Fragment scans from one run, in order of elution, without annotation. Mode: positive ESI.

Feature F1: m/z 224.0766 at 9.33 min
strong (>30%): 117.979 152.041 161.974 162.192 163.114 184.985
medium (5-30%): 124.881 130.977 208.119

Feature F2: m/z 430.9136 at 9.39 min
strong (>30%): 226.950 362.927 371.165
medium (5-30%): 135.006 155.034 158.961 162.050 200.081 200.869 224.076 230.020 235.916 256.234 258.141 267.243 303.903 315.205 322.051 338.339 366.920 367.092 373.842 377.271 389.785 415.250 428.336 429.230 429.295

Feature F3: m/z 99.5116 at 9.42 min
strong (>30%): 88.003 97.005

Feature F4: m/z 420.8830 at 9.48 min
strong (>30%): 82.947 90.974 128.153 154.969 158.962 180.956 182.895 184.982 185.892 208.963 216.921 217.079 218.915 226.952 252.912 259.135 266.214 269.223 273.060 274.231 282.908 287.963 321.287 339.272 351.349 376.324 377.329 378.183

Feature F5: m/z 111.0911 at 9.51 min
strong (>30%): 98.961 100.010 111.090

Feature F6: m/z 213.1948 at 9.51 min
strong (>30%): 119.063 130.082 175.086 213.194
medium (5-30%): 93.055 94.062 120.082 134.102 134.118 140.044 145.074 165.928 170.191 174.017 197.088 197.108 211.074

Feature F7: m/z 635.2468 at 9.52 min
strong (>30%): 635.246
medium (5-30%): 90.978 133.088 158.955 170.079 205.078 224.073 226.952 227.962 254.109 266.259 269.869 306.087 330.233 346.306 362.937 376.144 426.289 429.164 460.175 477.201 488.894 498.782 520.212 564.218 576.204 587.957 633.428

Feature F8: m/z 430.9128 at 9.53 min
strong (>30%): 82.943 90.977 140.067 158.964 196.859 208.896 216.920 226.955 242.846 337.312 338.332 342.786 343.198 370.157 373.212 384.324 390.295 428.254 429.110 429.258 429.314
medium (5-30%): 135.006 311.288 362.921 371.171 372.202 388.331
weak (<5%): 208.796

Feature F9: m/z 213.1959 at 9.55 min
strong (>30%): 120.081 133.961 154.102 170.095 170.193 197.099 197.150 213.196
medium (5-30%): 100.064 172.069 182.097 186.101 192.019
weak (<5%): 118.147 182.143

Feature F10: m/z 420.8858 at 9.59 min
strong (>30%): 80.945 123.941 125.081 127.084 167.044 216.919 226.951 229.149 234.227 247.194 252.230 261.123 269.269 288.159 294.934 309.211 311.158 333.311 350.258 350.332 350.876 353.345 354.108 361.385 376.318 377.336 379.347 403.384

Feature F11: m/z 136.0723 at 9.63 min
strong (>30%): 94.068 136.074
medium (5-30%): 89.934 117.976 119.056

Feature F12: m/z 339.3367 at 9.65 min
strong (>30%): 339.340
medium (5-30%): 97.099 101.940 113.131 131.992 132.983 134.997 143.113 156.941 171.140 199.184 232.120 237.065 247.988 273.194 277.225 280.119 281.185 282.119 284.140 294.320 295.190 296.332 317.992 321.808 322.307 337.197 337.323

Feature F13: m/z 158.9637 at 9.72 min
strong (>30%): 90.976
medium (5-30%): 91.021 102.086 108.985 113.095 158.963

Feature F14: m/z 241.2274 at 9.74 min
strong (>30%): 241.226
medium (5-30%): 106.946 118.006 130.970 175.025 183.210 194.068 198.220
weak (<5%): 111.853 238.810

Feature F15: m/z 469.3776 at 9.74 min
strong (>30%): 469.377
medium (5-30%): 95.083 160.014 175.958 177.102 199.035 200.950 216.924 219.175 226.224 226.957 232.129 238.123 315.162 336.939 343.224 358.179 399.400 403.252 403.296 408.346 421.275 421.410 431.241 434.737 438.185 467.368 467.419

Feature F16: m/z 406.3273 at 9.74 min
strong (>30%): 406.327
medium (5-30%): 99.119 109.097 123.117 148.003 177.020 178.127 224.874 227.125 238.915 240.969 242.035 242.843 250.179 254.096 263.147 270.974 280.092 291.187 308.250 345.171 348.934 360.319 360.761 361.328 362.341 363.136 404.295

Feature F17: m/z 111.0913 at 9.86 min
strong (>30%): 111.089
medium (5-30%): 84.000

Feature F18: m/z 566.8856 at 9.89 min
strong (>30%): 124.088 158.963 226.952 294.940 362.924 430.913
medium (5-30%): 161.112 164.117 216.923 219.204 282.283 293.100 294.849 296.332 298.846 342.756 353.909 364.194 396.790 400.310 407.334 431.063 441.144 456.437 519.438 549.458 558.884 565.334

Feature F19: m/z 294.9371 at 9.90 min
strong (>30%): 90.974 158.964 226.951
medium (5-30%): 83.084 87.102 95.083 107.088 109.103 110.863 123.116 153.163 172.093 182.892 183.145 184.166 209.088 210.113 224.040 237.099 252.270 254.137 254.292 269.160 293.280

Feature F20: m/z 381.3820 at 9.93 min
strong (>30%): 381.382
medium (5-30%): 83.084 106.950 137.130 143.119 170.190 174.944 185.166 204.142 213.194 226.095 244.917 257.093 265.986 270.251 277.344 281.288 311.116 312.281 313.023 320.261 322.339 323.114 337.308 338.335 350.257 379.358 379.412

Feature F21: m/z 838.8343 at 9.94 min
strong (>30%): 226.951 362.926 430.913 702.851
medium (5-30%): 108.956 155.049 158.826 158.969 174.941 177.009 224.068 228.956 268.965 294.940 357.148 363.932 366.995 432.931 437.169 498.905 500.955 566.882 664.253 704.912 707.189 770.830 811.421 816.236

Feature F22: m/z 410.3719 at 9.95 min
strong (>30%): 123.121 198.188 348.323 376.320 377.319 410.372
medium (5-30%): 111.085 111.114 140.904 165.127 195.208 203.174 240.227 247.246 263.228 264.267 266.171 280.232 281.258 293.992 306.271 306.887 308.268 322.335 333.313 358.310 366.356 393.340

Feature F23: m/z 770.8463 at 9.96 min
strong (>30%): 226.951 242.925 323.317 362.921
medium (5-30%): 158.965 170.048 221.077 230.928 244.904 256.106 263.086 326.873 430.916 442.862 463.870 491.204 498.900 499.852 499.883 520.821 532.790 631.254 632.069 636.801 679.165 685.511 768.063 768.454

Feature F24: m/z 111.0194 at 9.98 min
strong (>30%): 88.002 97.008 98.005 100.013 106.014 109.018
medium (5-30%): 78.998 83.994 84.996 89.000 91.008 97.030 98.996 99.079 101.010 107.012 111.019

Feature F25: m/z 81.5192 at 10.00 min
strong (>30%): 79.017
medium (5-30%): 76.036 80.014

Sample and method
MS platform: maXis
Method: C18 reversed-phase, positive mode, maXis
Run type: blank
Study: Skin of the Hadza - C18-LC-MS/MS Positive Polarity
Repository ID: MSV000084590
